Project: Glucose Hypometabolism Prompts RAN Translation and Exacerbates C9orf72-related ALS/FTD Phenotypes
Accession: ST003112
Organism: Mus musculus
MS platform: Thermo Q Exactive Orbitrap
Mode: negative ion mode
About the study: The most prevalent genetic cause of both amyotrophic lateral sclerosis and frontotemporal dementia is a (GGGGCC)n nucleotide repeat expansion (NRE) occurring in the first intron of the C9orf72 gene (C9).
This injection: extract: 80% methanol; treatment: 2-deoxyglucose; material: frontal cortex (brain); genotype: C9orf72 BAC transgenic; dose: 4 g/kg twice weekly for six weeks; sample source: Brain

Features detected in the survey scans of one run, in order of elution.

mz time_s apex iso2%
179.014 700 9.4e4 -
189.962 700 9.1e4 -
428.056 700 8.7e4 -
321.999 700 8.6e4 -
267.939 700 8.4e4 -
366.108 700 8.1e4 -
132.015 700 8.0e4 -
396.083 700 7.6e4 -
190.959 700 6.9e4 -
394.067 700 6.5e4 -
192.988 700 6.4e4 -
239.057 700 5.7e4 -
118.023 700 4.7e4 -
247.079 700 4.5e4 -
380.072 700 4.3e4 -
190.007 700 4.2e4 -
296.086 700 4.1e4 -
397.079 702 3.4e5 -
580.121 702 3.1e5 -
548.149 702 2.7e5 -
98.025 702 2.0e5 -
259.057 702 1.8e5 -
247.049 702 1.8e5 -
239.017 702 1.7e5 -
385.030 702 1.6e5 -
170.997 702 1.4e5 -
171.139 702 1.2e5 -
221.024 702 1.1e5 -
151.040 702 1.1e5 -
321.022 702 9.7e4 -
113.036 702 8.5e4 -
110.989 702 8.0e4 -
159.030 702 7.6e4 -
377.011 702 7.5e4 -
426.986 702 7.5e4 -
330.059 702 6.8e4 -
210.910 702 6.1e4 -
278.088 702 5.9e4 -
361.007 702 5.4e4 -
171.077 702 4.9e4 -
187.072 702 4.7e4 -
268.936 702 4.6e4 -
237.124 702 4.6e4 -
284.949 702 4.3e4 -
304.061 702 4.3e4 -
547.083 703 3.0e5 -
239.087 703 1.5e5 -
203.067 703 1.5e5 -
163.025 703 9.6e4 -
308.098 703 8.1e4 -
505.107 703 7.7e4 -
285.072 703 7.4e4 -
171.102 703 7.4e4 -
179.062 703 7.1e4 -
313.004 703 6.3e4 -
250.145 703 6.0e4 -
199.170 703 5.9e4 -
294.993 703 5.4e4 -
355.041 703 5.2e4 -
341.051 703 4.8e4 -
259.012 703 4.7e4 -
130.998 703 4.3e4 -
139.007 703 4.2e4 -
113.061 703 4.0e4 -
112.012 703 3.9e4 -
388.975 703 3.0e4 -
252.004 704 3.1e5 -
463.049 704 1.7e5 -
295.031 704 1.4e5 -
465.065 704 1.2e5 -
360.016 704 9.1e4 -
193.024 704 8.0e4 -
124.004 704 7.9e4 -
139.015 704 7.3e4 -
305.995 704 6.7e4 -
301.052 704 6.6e4 -
185.082 704 6.4e4 -
381.031 704 5.5e4 -
230.022 704 5.1e4 -
217.119 704 4.9e4 -
372.971 704 4.3e4 -
180.030 704 3.9e4 -
364.088 705 3.6e5 -
357.103 705 3.6e5 -
320.075 705 3.5e5 -
170.046 705 3.4e5 -
462.102 705 1.5e5 -
317.054 705 1.2e5 -
414.057 705 1.2e5 -
217.083 705 9.0e4 -
218.030 705 7.3e4 -
189.053 705 7.2e4 -
415.123 705 7.0e4 -
259.093 705 6.2e4 -
151.061 705 6.2e4 -
149.024 705 4.8e4 -
274.141 705 4.5e4 -
126.056 705 4.1e4 -
208.018 705 4.1e4 -
436.038 705 4.1e4 -
119.039 705 3.6e4 -
115.051 705 3.6e4 -
215.056 705 3.5e4 -
120.012 705 3.4e4 -
191.028 705 3.3e4 -
243.062 706 4.3e5 -
144.066 706 3.1e5 -
380.083 706 1.8e5 -
233.041 706 1.7e5 -
287.064 706 7.7e4 -
154.087 706 5.1e4 -
247.093 706 4.1e4 -
128.040 706 3.9e4 -
209.009 706 3.6e4 -
150.056 706 3.4e4 -
137.986 706 3.1e4 -
422.050 708 1.4e5 -
444.031 708 1.3e5 -
219.978 708 1.0e5 -
127.003 708 8.6e4 -
117.056 708 7.7e4 -
171.066 708 7.5e4 -
377.120 708 6.8e4 -
704.087 708 6.6e4 -
563.068 708 6.1e4 -
845.106 708 5.5e4 -
447.095 708 5.4e4 -
398.094 708 4.5e4 -
351.099 708 4.1e4 -
205.071 708 3.9e4 -
388.067 708 3.6e4 -
222.015 709 4.0e5 -
142.016 709 2.9e5 -
172.958 709 1.6e5 -
151.051 709 8.7e4 -
175.988 709 7.7e4 -
237.989 709 7.5e4 -
179.035 709 5.8e4 -
154.051 709 5.7e4 -
298.001 709 5.3e4 -
340.997 709 5.3e4 -
172.025 709 3.1e4 -
217.989 710 2.1e5 -
141.009 710 1.4e5 -
353.072 710 9.4e4 -
123.056 710 7.0e4 -
337.077 710 5.9e4 -
441.068 710 5.3e4 -
585.050 710 4.7e4 -
244.065 710 4.3e4 -
158.910 710 3.7e4 -
159.102 710 3.5e4 -
260.088 711 2.0e5 -
275.125 711 1.6e5 -
99.045 711 1.4e5 -
266.088 711 1.2e5 -
265.019 711 6.1e4 -
155.071 711 3.9e4 -
137.003 711 3.8e4 -
295.966 711 3.7e4 -
126.905 711 3.6e4 -
128.040 711 3.5e4 -
774.807 711 3.0e4 -
239.140 711 3.0e4 -
169.051 711 2.9e4 -
258.038 713 2.6e5 -
401.057 713 8.4e4 -
273.072 713 7.1e4 -
183.008 713 6.7e4 -
232.979 713 6.6e4 -
194.905 713 5.3e4 -
390.981 713 5.2e4 -
132.868 713 3.9e4 -
72.993 713 3.8e4 -
200.056 714 2.5e5 -
99.006 714 2.4e5 -
306.989 714 1.5e5 -
421.039 714 1.4e5 -
363.033 714 1.3e5 -
219.992 714 1.2e5 -
362.049 714 1.0e5 -
312.025 714 9.7e4 -
133.014 714 7.9e4 -
503.057 714 7.9e4 -
560.080 714 7.8e4 -
665.214 714 7.2e4 -
304.044 714 7.0e4 -
405.043 714 6.4e4 -
248.983 714 6.3e4 -
360.070 714 6.2e4 -
333.059 714 5.6e4 -
270.968 714 5.2e4 -
182.045 714 4.7e4 -
132.982 714 4.3e4 -
384.966 714 4.2e4 -
317.146 714 3.2e4 -
83.025 714 3.2e4 -
89.002 714 3.1e4 -
211.001 715 3.1e5 -
281.044 715 2.2e5 -
401.025 715 1.6e5 -
311.015 715 1.1e5 -
174.992 715 1.1e5 -
536.095 715 8.3e4 -
392.013 715 7.1e4 -
439.049 715 6.3e4 -
138.980 715 3.5e4 -
332.985 715 3.5e4 -
117.075 715 3.5e4 -
150.019 715 3.4e4 -
115.015 715 3.3e4 -
156.030 716 4.0e5 -
459.031 716 3.5e5 -
350.073 716 2.0e5 -
233.078 716 1.1e5 -
123.009 716 8.1e4 -
187.097 716 6.3e4 -
166.054 716 4.5e4 -
227.201 716 4.3e4 -
138.056 716 4.2e4 -
291.027 716 3.4e4 -
131.091 717 5.7e4 -
139.051 717 3.6e4 -
157.014 719 1.0e5 -
337.042 719 7.5e4 -
473.046 720 2.2e5 -
115.023 720 1.9e5 -
426.042 720 1.4e5 -
384.047 720 1.3e5 -
156.066 720 9.6e4 -
221.060 721 3.7e5 -
255.233 721 2.0e5 -
315.060 721 1.2e5 -
131.035 722 4.1e5 -
253.050 722 2.1e5 -
130.040 722 3.4e4 -
167.035 725 1.1e5 -
72.009 725 5.1e4 -
71.014 726 3.7e5 -
70.030 726 2.2e5 -
272.009 726 1.8e5 -
173.739 726 1.3e5 -
562.085 726 6.7e4 -
96.993 727 1.1e5 -
114.022 727 6.6e4 -
130.046 728 1.3e5 -
427.067 728 1.0e5 -
273.966 729 1.5e5 -
143.071 729 1.2e5 -
158.046 729 7.7e4 -
257.047 729 5.7e4 -
196.023 731 2.0e5 -
387.045 731 1.0e5 -
221.025 731 8.7e4 -
233.030 732 1.2e5 -
162.020 732 1.0e5 -
157.050 732 9.2e4 -
308.072 732 6.6e4 -
110.036 732 3.4e4 -
154.014 733 3.2e5 -
140.035 733 1.1e5 -
96.009 733 8.0e4 -
147.947 733 6.9e4 -
385.129 733 6.9e4 -
89.045 733 2.9e4 -
357.081 734 2.3e5 -
101.061 734 1.3e5 -
156.998 734 9.8e4 -
210.033 734 9.1e4 -
179.013 734 8.6e4 -
170.046 734 8.2e4 -
258.038 734 7.6e4 -
260.023 734 7.6e4 -
174.079 734 7.3e4 -
239.034 735 2.1e5 -
125.900 735 9.8e4 -
303.048 735 8.4e4 -
164.071 735 7.8e4 -
174.074 737 1.2e5 -
613.140 737 1.1e5 -
246.968 737 8.4e4 -
123.009 737 8.3e4 -
367.071 737 6.6e4 -
232.979 737 6.1e4 -
493.026 737 5.7e4 -
187.025 737 4.8e4 -
233.077 737 4.3e4 -
284.267 737 3.7e4 -
122.025 738 2.5e5 -
123.902 738 2.4e5 -
338.989 738 1.1e5 -
261.073 738 9.9e4 -
142.020 738 8.9e4 -
116.934 738 7.6e4 -
153.019 738 6.5e4 -
324.945 738 5.7e4 -
251.052 738 5.1e4 -
132.982 738 4.1e4 -
803.103 738 3.6e4 -
362.049 738 3.6e4 -
166.054 739 5.8e4 -
159.103 739 4.7e4 -
205.071 739 4.5e4 -
448.004 739 4.2e4 -
91.029 739 4.1e4 -
117.075 739 4.1e4 -
135.050 739 3.3e4 -
157.006 739 3.0e4 -
467.034 739 3.0e4 -
361.017 740 1.4e5 -
174.992 740 1.2e5 -
85.029 740 1.1e5 -
156.066 740 8.5e4 -
124.004 740 7.4e4 -
369.021 740 6.7e4 -
94.990 740 6.6e4 -
628.055 740 6.2e4 -
260.088 740 5.8e4 -
150.020 740 4.8e4 -
227.201 740 4.3e4 -
242.079 740 4.1e4 -
83.025 740 3.7e4 -
185.057 740 3.0e4 -
302.533 741 4.3e5 -
366.067 741 3.9e5 -
384.078 741 2.1e5 -
665.214 741 1.7e5 -
522.087 741 1.6e5 -
618.085 741 1.0e5 -
379.028 741 9.5e4 -
117.055 741 6.7e4 -
121.039 741 6.0e4 -
186.040 741 5.9e4 -
167.035 741 5.7e4 -
201.051 741 4.7e4 -
401.057 741 3.9e4 -
139.040 741 3.5e4 -
157.061 741 3.3e4 -
349.026 741 3.0e4 -
404.060 743 3.7e5 -
331.984 743 1.4e5 -
725.235 743 9.7e4 -
399.010 743 9.5e4 -
293.999 743 5.9e4 -
203.067 743 5.1e4 -
427.053 743 3.8e4 -
237.124 743 3.6e4 -
185.118 743 3.4e4 -
149.945 743 3.0e4 -
192.023 744 1.8e5 -
202.036 744 1.4e5 -
231.027 744 9.4e4 -
303.018 744 8.0e4 -
421.038 744 6.8e4 -
421.005 744 6.4e4 -
549.112 744 5.7e4 -
247.039 744 5.7e4 -
138.030 744 3.8e4 -
266.967 745 4.4e5 -
307.007 745 4.3e5 -
402.994 745 4.1e5 -
523.998 745 1.5e5 -
364.944 745 1.1e5 -
165.040 745 9.0e4 -
253.050 745 7.6e4 -
95.025 745 5.4e4 -
341.004 745 5.1e4 -
621.975 745 4.6e4 -
257.176 745 3.4e4 -
296.982 745 3.4e4 -
369.994 746 2.4e5 -
237.988 746 2.0e5 -
542.993 746 1.6e5 -
763.191 746 1.1e5 -
600.086 746 1.1e5 -
386.973 746 6.6e4 -
704.051 746 6.5e4 -
640.970 746 6.0e4 -
154.051 746 5.5e4 -
96.959 746 4.8e4 -
167.046 746 3.5e4 -
142.998 746 3.5e4 -
83.014 746 3.4e4 -
96.944 748 3.0e5 -
194.872 748 2.1e5 -
322.000 748 1.4e5 -
163.025 748 1.2e5 -
291.012 748 1.0e5 -
251.023 748 8.4e4 -
171.066 748 8.1e4 -
96.960 748 7.8e4 -
316.868 748 7.4e4 -
167.997 748 5.8e4 -
102.028 748 5.5e4 -
647.089 748 4.4e4 -
738.948 748 4.1e4 -
115.051 748 3.2e4 -
166.014 748 3.2e4 -
97.974 749 1.4e5 -
510.858 749 1.3e5 -
